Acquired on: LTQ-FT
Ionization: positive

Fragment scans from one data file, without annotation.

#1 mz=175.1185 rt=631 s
158.0672 (999), 156.9882 (935), 115.9244 (530), 129.9945 (367), 69.9141 (61), 111.9891 (53), 113.9476 (40), 140.0114 (39), 115.0455 (35)

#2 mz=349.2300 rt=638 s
175.0627 (999), 331.1829 (951), 313.1414 (72), 241.2078 (42)

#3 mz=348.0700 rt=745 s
135.9317 (999), 119.0097 (60)

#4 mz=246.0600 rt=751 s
173.9770 (999), 228.0385 (257)

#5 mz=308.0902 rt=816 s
178.9285 (999), 161.9664 (259), 233.0678 (163), 290.1423 (60)

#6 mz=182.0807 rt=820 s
164.9562 (999), 135.9523 (240)

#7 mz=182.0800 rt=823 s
164.9623 (999), 135.9375 (245)

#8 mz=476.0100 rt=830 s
396.1009 (999), 313.8383 (53)

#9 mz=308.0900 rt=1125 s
180.9566 (999), 179.0220 (287), 179.9433 (243), 163.9459 (212), 235.0724 (201), 161.9250 (69), 292.1396 (64), 162.9440 (59), 234.0899 (54)

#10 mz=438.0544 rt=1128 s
394.0355 (999), 357.9830 (124), 420.0331 (61)

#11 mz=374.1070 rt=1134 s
181.9940 (999), 310.2492 (117), 165.0542 (113), 341.8303 (69), 356.2641 (68), 136.0469 (37)

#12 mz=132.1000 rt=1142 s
85.9340 (999)

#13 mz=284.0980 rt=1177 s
151.9699 (999)

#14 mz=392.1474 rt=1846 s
245.0626 (999), 263.0720 (145), 374.1557 (50)

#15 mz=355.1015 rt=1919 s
162.9246 (999)

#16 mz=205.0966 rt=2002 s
187.9896 (999)

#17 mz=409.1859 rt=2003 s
205.0898 (999), 187.9648 (263)

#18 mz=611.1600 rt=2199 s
449.0980 (999), 287.1746 (180)

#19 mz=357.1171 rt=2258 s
339.1132 (999), 334.8111 (187), 164.0036 (142), 236.0221 (99), 181.1980 (61), 290.7938 (58), 251.9461 (56), 347.8581 (48), 293.2148 (47), 312.3813 (44)

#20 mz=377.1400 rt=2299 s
243.0810 (999), 359.1477 (190)

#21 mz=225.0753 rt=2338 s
207.0436 (999)

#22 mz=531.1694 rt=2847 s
369.1232 (999), 207.0468 (635), 351.1063 (318), 175.0169 (100)

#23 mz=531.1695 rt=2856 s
369.0552 (999), 207.0229 (651), 370.0340 (413), 351.0806 (266), 208.1292 (157), 352.0667 (110), 175.0405 (67)

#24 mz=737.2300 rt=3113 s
369.0688 (999), 351.1185 (122), 207.0874 (99)

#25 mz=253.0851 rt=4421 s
253.0874 (999), 150.9330 (486), 152.0241 (376), 236.0793 (107), 239.1624 (98), 226.1440 (94), 129.9651 (85), 205.9318 (78), 168.0213 (39), 94.9312 (18)

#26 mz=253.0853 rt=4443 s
150.9829 (999), 238.0889 (144), 225.1032 (142), 129.0274 (96), 235.2296 (56), 152.0260 (49), 196.9415 (48), 185.1698 (48), 239.2067 (46), 102.9713 (36)

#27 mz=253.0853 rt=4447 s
150.9513 (999), 236.0703 (779), 151.9650 (637), 206.0925 (467), 239.1975 (278), 218.1104 (226), 194.0313 (131), 129.1356 (115), 208.0672 (96), 129.9823 (89)

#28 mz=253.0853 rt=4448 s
150.9332 (999), 151.9119 (490), 236.0292 (378), 206.0651 (224), 239.2088 (169), 218.0525 (141), 238.1554 (138), 226.2506 (109), 128.8367 (87), 130.0233 (68)

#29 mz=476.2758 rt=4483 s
335.2747 (999), 458.1711 (61)

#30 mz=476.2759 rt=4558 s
458.3031 (999), 335.3681 (612), 415.3000 (101), 261.2700 (43)

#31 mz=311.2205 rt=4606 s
293.2051 (999), 275.2144 (119), 253.1299 (71), 211.1103 (43)

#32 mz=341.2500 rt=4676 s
323.2450 (999), 247.3069 (46), 120.9987 (43)

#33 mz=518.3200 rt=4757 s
184.0051 (999), 500.3862 (691)

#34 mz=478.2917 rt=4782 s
337.2814 (999), 460.1928 (52)

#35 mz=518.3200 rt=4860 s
500.3719 (999), 184.0115 (263)

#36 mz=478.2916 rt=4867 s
460.2163 (999), 337.3569 (632), 417.0972 (36), 263.2590 (35)

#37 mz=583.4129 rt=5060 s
491.3932 (999), 565.6451 (140), 221.1671 (118), 425.4834 (94), 385.3058 (44), 399.3887 (41), 565.0355 (41), 477.3835 (39), 207.2103 (35), 547.4812 (35)

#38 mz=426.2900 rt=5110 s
408.2724 (999), 417.0101 (287), 394.3715 (118), 281.0408 (113), 148.8517 (111), 382.4190 (110), 383.3615 (83), 372.1299 (79), 379.0732 (70), 365.2825 (66)

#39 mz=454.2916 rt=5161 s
436.1519 (999), 313.3318 (530), 393.2903 (39)

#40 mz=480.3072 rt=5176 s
339.3030 (999), 462.2790 (86)

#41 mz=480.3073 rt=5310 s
462.2741 (999), 339.3365 (544), 419.1510 (63)

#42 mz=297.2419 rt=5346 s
279.2303 (999), 239.1628 (167), 197.0945 (66), 225.0751 (55), 211.2308 (51), 123.0913 (43), 203.1079 (39), 255.3138 (37), 221.1072 (33)

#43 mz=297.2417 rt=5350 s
279.2288 (999), 239.1768 (201), 197.1382 (97), 225.1712 (77), 211.1240 (63), 221.1460 (57), 237.2634 (54), 199.2309 (36)

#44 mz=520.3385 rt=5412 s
502.5110 (999), 184.0923 (253)

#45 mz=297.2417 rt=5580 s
279.2336 (999), 239.2632 (103), 139.0263 (65), 153.0059 (43), 221.0913 (43)

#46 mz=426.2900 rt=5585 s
408.2689 (999), 336.3657 (310), 399.1094 (261), 390.2763 (238), 381.3084 (211), 354.2387 (192), 341.1136 (179), 409.1537 (146), 410.2057 (113), 179.0533 (112)

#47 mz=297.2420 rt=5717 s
279.2366 (999), 239.1910 (120), 139.0631 (84), 197.0297 (55), 221.2289 (31), 253.2611 (31)

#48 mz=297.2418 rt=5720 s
279.2340 (999), 239.1328 (125), 138.9782 (67), 197.0485 (51), 221.1671 (45), 96.9658 (35), 237.2542 (31)

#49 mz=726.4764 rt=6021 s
529.4269 (999), 673.4142 (503), 511.4410 (88), 691.5648 (74), 655.5174 (56), 690.9622 (44), 547.2479 (42)

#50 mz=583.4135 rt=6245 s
565.4861 (999), 566.4734 (363), 491.3848 (144), 221.1008 (126), 375.3338 (109), 403.2913 (100), 547.3619 (90), 357.4344 (57), 385.3822 (46), 376.3493 (46)
